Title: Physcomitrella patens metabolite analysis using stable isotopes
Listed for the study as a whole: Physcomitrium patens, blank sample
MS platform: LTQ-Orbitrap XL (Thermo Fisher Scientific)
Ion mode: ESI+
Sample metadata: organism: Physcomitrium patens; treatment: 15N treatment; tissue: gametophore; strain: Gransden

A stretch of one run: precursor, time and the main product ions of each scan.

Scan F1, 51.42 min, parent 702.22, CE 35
strong (>30%): 355.15 371.04 428.99 445.03 503.21 666.12 666.86
medium (5-30%): 223.09 267.02 281.21 296.88 341.11 444.40 502.60 504.33 683.26 684.11 685.19

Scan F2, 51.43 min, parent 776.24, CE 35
strong (>30%): 267.02 281.17 355.15 371.07 429.13 444.88 502.86 740.64
medium (5-30%): 249.02 250.96 297.14 341.12 493.46 494.58 518.65 613.58 739.86 757.63

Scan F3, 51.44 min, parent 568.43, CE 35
strong (>30%): 338.28 476.23
medium (5-30%): 197.24 337.60 339.28 430.36 477.32 550.50
weak (<5%): 209.22 211.24 221.32 261.27 323.38 428.65 429.50 458.27 549.06 551.33

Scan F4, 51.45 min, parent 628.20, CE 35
strong (>30%): 223.08 355.14 371.07 444.94 592.79
medium (5-30%): 191.19 207.10 267.08 297.21 374.37 375.22 592.17 609.43 610.27
weak (<5%): 280.90 388.66 429.05 608.60

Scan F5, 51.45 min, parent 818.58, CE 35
strong (>30%): 335.22 639.43
medium (5-30%): 337.29 534.53 547.57 591.33 600.49 621.34 677.41 732.07 783.25 799.46 800.78
weak (<5%): 315.28 471.72 503.04 555.30 725.38

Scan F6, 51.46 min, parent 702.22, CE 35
strong (>30%): 371.07 429.07 444.95 503.24 666.76
medium (5-30%): 207.14 223.04 267.12 281.07 297.07 341.15 355.09 504.33 518.84 665.99 683.54 684.62 685.29

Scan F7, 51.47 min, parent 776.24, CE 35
strong (>30%): 281.04 355.11 371.04 429.07 444.95 502.88 740.00 740.62
medium (5-30%): 265.05 267.06 341.15 388.71 415.00 495.53 518.79 613.63 614.55 757.59

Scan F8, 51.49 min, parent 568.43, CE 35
strong (>30%): 338.29 476.21
medium (5-30%): 209.07 337.55 429.35 430.31 477.27 549.40 550.32
weak (<5%): 175.22 185.18 187.18 197.22 223.27 339.29 415.35 458.16 551.42

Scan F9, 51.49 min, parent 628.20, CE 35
strong (>30%): 223.04 355.18 370.93 445.07 592.78
medium (5-30%): 191.11 207.09 267.10 375.26 428.96 444.44 609.10 609.70 610.34
weak (<5%): 240.52 374.31 388.53 591.84

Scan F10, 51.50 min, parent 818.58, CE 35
strong (>30%): 335.34 337.19 621.51 639.51
medium (5-30%): 287.38 359.38 361.25 497.33 545.35 547.58 591.36 721.38 783.01 783.61 786.28 800.33 801.11
weak (<5%): 802.13

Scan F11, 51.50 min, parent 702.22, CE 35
strong (>30%): 355.21 370.92 428.96 444.92 503.24 666.02 666.64
medium (5-30%): 223.12 267.08 281.17 297.09 314.43 341.06 415.15 650.49 683.34 684.55 685.28

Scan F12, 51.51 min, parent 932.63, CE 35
strong (>30%): 591.41 592.42 655.34 683.58
medium (5-30%): 424.90 495.35 521.43 573.03 573.71 574.52 590.40 593.42 656.19 657.42 737.60 773.70
weak (<5%): 338.45 405.35

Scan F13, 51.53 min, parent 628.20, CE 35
strong (>30%): 223.07 370.92 444.99 592.69
medium (5-30%): 191.05 207.17 240.65 355.12 609.27 610.16
weak (<5%): 267.15 281.13 297.00 374.25 388.78 429.09 535.25 591.61

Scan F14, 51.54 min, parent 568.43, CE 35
strong (>30%): 338.22 476.23
medium (5-30%): 197.32 429.64 430.36 550.45
weak (<5%): 175.22 183.20 185.24 187.30 209.27 223.20 225.27 275.28 277.34 323.34 458.35 549.54

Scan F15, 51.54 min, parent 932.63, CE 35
strong (>30%): 591.54 592.54 593.53 655.48 683.30
medium (5-30%): 338.12 340.14 493.24 573.29 574.68 575.58 589.75 590.63 734.41 737.02 773.72 915.58 916.66

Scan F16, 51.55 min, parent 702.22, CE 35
strong (>30%): 371.13 429.08 445.07 503.37
medium (5-30%): 207.05 223.11 267.14 281.17 296.96 341.17 355.06 502.73 518.78 665.86 666.61 683.32 684.13 685.17

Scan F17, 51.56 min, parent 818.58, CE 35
strong (>30%): 639.56
medium (5-30%): 335.28 337.31 361.25 497.08 783.04 799.70 800.78 801.95
weak (<5%): 287.15 323.46 363.50 528.41 529.72 565.50 677.70 747.64 772.84

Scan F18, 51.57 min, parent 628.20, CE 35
strong (>30%): 223.10 370.95 444.93 592.68
medium (5-30%): 207.05 355.04 388.70 609.09 610.27
weak (<5%): 191.09 240.24 240.89 267.13 281.24 296.92 429.01 535.28 591.75

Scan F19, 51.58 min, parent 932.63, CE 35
strong (>30%): 591.51 592.45 655.31 683.38
medium (5-30%): 311.32 572.48 573.59 574.50 575.48 590.45 593.47 731.36 736.37 773.69 897.63 916.55
weak (<5%): 521.61 701.36

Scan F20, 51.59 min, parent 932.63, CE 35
strong (>30%): 590.50 591.59 592.60
medium (5-30%): 275.43 338.38 340.45 477.30 479.17 572.80 573.65 574.52 585.76 589.68 655.17 661.69 735.34 896.59 914.61

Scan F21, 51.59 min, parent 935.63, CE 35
strong (>30%): 655.26 656.37 683.41
medium (5-30%): 573.47 575.49 590.99 591.90 592.70 593.60 684.48 773.57
weak (<5%): 493.42 574.82 594.38 657.27 737.16 774.70 917.42

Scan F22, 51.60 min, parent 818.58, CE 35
strong (>30%): 335.36 639.50
medium (5-30%): 269.33 337.21 361.32 496.94 547.49 621.57 673.72 725.77 783.18 798.93 800.32 801.18
weak (<5%): 419.43 439.39 515.25 729.43

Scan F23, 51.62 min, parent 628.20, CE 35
strong (>30%): 223.08 371.06 444.91
medium (5-30%): 207.15 240.66 355.07 591.90 592.73 609.30 610.18
weak (<5%): 191.11 267.11 281.11 296.97 388.68 428.99 535.16 608.47

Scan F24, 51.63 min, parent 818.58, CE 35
strong (>30%): 335.29 639.41
medium (5-30%): 361.45 621.49 783.51 799.84 801.07
weak (<5%): 287.28 337.34 363.45 519.75 528.48 529.54 547.36 591.17 609.33 677.45 782.76

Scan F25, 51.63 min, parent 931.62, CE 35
strong (>30%): 573.63 589.29 590.43 591.50 592.43
medium (5-30%): 337.38 339.26 571.92 572.62 574.43 612.44 719.96 736.31 765.86 855.49 897.73 898.44 915.61

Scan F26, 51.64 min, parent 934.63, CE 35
strong (>30%): 655.34 683.52
medium (5-30%): 493.46 571.83 573.64 574.39 590.59 591.53 592.45 593.31 773.75 915.97
weak (<5%): 405.29 495.69 575.57 589.41 737.41 858.54

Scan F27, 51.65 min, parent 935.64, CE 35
strong (>30%): 655.33 656.41 683.43
medium (5-30%): 493.24 575.56 591.75 592.55 593.57 594.62 684.43
weak (<5%): 494.43 521.43 522.43 574.38 590.77 681.50 773.59 774.71

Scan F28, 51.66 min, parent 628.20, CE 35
strong (>30%): 223.13 370.92 444.91 592.58
medium (5-30%): 207.04 240.58 355.19 535.14 608.75 609.37 610.19
weak (<5%): 191.10 225.09 267.04 281.18 296.99 374.29 388.56

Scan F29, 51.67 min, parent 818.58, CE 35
strong (>30%): 639.49
medium (5-30%): 335.23 361.34 501.47 529.25 547.32 565.39 621.59 782.67 783.32 799.12 800.99 801.62
weak (<5%): 269.25 328.23 337.32 707.30 800.08

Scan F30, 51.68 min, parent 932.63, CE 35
strong (>30%): 592.59 655.37 683.41
medium (5-30%): 493.56 574.50 575.39 589.49 590.54 591.52 593.59 773.41
weak (<5%): 421.80 572.15 573.35 736.22 737.59 870.54 899.47
